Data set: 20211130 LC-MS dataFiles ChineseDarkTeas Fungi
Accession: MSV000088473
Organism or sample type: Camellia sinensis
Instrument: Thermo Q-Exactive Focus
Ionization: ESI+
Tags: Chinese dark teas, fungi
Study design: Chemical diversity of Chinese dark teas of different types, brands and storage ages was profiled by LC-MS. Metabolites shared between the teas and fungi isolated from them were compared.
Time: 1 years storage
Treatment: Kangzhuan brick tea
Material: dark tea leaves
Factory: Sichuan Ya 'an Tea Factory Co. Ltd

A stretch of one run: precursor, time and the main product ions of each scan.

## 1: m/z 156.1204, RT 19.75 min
133.104 36
128.089 4
115.094 3
105.073 100
93.037 7
87.062 5
77.042 33
73.903 3
59.032 15

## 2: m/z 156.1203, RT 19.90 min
139.074 5
133.104 28
105.073 100
93.037 4
87.063 5
77.042 25
75.026 4
59.032 14

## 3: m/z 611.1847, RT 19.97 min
611.184 100
373.378 5
373.081 4
356.071 58
355.070 36
300.064 4
299.061 9
285.010 5
269.978 8
268.980 5
240.096 5
221.982 4
167.055 18
149.045 5
114.073 4
92.057 5
91.058 54
74.941 3
73.047 23
62.990 4

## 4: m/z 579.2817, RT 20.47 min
579.281 100
473.575 5
465.377 5
353.267 66

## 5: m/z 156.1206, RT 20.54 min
139.074 24
133.104 25
128.089 7
110.071 5
105.073 100
98.048 29
93.037 4
81.895 4
77.042 34
73.088 4
62.990 4
59.032 19

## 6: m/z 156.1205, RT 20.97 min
133.105 29
115.094 4
110.147 4
105.073 100
93.037 5
87.063 6
77.042 36
75.026 4
59.032 8

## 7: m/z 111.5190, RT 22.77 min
100.011 31
98.007 30
97.010 40
93.947 3
91.006 3
89.002 75
88.004 100
79.996 9
78.999 3
76.995 4
67.990 12

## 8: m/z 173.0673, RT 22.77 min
150.014 54
132.004 14
123.040 17
122.019 46
118.035 24
100.025 100
99.004 17
82.014 47
80.993 7

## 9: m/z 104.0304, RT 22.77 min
90.020 23
81.014 45
72.009 12
60.958 100
60.081 3

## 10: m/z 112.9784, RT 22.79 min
99.006 55
90.001 100
80.996 12
71.952 17

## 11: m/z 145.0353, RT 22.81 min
145.035 5
122.019 100
121.966 69
104.009 5
103.955 5
99.003 6
97.008 11
90.020 7
81.014 14
78.997 9
72.009 5
62.929 31
60.987 5
60.958 5

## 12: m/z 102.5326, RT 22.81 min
88.023 5
79.018 20
77.017 5
70.013 10
68.012 15
59.007 4
59.004 3
56.965 100

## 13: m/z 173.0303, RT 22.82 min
173.031 5
150.014 100
132.004 23
122.019 78
104.009 9
99.003 25
97.008 4
80.993 9
78.997 4
60.987 3

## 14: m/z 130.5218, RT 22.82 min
126.972 27
113.964 31
108.023 8
96.009 10
94.012 7
90.948 4
87.004 100
85.946 3
85.007 56
77.999 21
76.002 10
72.937 3
68.994 4
67.935 23

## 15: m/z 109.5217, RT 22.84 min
98.014 45
96.010 3
89.951 4
89.009 20
87.004 92
84.003 26
77.999 22
74.998 100
71.940 28
65.993 43
56.988 12
54.938 5

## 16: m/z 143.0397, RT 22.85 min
120.024 3
88.023 32
79.018 100
70.013 35
61.008 6
56.965 38

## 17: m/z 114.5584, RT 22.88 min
94.045 4
80.035 5
71.029 100
62.024 13

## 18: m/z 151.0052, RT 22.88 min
146.030 15
128.019 100
120.114 3
118.035 22
110.105 4
110.009 21
105.003 36
100.024 49
87.004 5
86.993 36
82.014 37
68.982 32
68.952 46

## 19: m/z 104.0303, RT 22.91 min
97.008 17
90.020 22
81.015 60
72.009 13
62.929 4
60.958 100
60.081 4

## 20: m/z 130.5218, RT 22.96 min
126.972 3
113.964 26
110.020 4
96.009 3
90.948 4
87.004 100
85.007 9
77.999 26
68.993 4

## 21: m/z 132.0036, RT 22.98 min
122.020 33
117.960 17
116.973 7
115.964 37
100.014 8
99.003 19
98.007 9
97.010 51
91.009 4
89.002 35
88.004 100
78.999 5
73.028 4
65.035 4

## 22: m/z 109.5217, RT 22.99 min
98.014 5
96.009 15
90.948 4
87.004 100
86.006 4
84.003 3
77.999 34
74.998 31
72.937 4
65.993 7

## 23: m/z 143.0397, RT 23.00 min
120.024 6
88.023 33
79.018 100
70.013 32
61.007 6
56.965 39

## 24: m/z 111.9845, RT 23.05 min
98.007 65
89.002 100
79.997 6
70.958 5
59.931 6

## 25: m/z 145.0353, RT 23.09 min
145.035 4
122.019 100
121.966 9
104.009 5
99.003 4
97.008 11
80.993 3
78.997 10
62.929 3
60.987 6

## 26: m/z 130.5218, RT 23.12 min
126.972 3
125.961 3
113.964 27
96.010 6
90.948 4
87.004 100
85.007 10
77.999 24
72.937 3
68.993 3

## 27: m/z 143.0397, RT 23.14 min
120.024 4
88.023 36
79.018 100
70.013 38
61.007 7
56.965 37

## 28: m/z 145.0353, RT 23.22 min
145.036 4
122.019 100
121.966 13
104.008 5
99.003 5
97.008 10
81.015 3
80.993 3
78.997 9
62.929 6
60.987 5

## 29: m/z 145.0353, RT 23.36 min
145.035 4
122.019 100
121.966 18
104.008 4
99.004 6
97.008 14
90.020 3
81.014 5
80.993 4
78.997 9
62.929 8
60.987 3

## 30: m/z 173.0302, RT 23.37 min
173.030 10
150.014 100
149.980 9
148.978 7
145.035 5
132.004 22
130.967 3
125.961 6
122.019 83
107.951 4
104.009 6
99.003 31
97.008 10
80.993 7
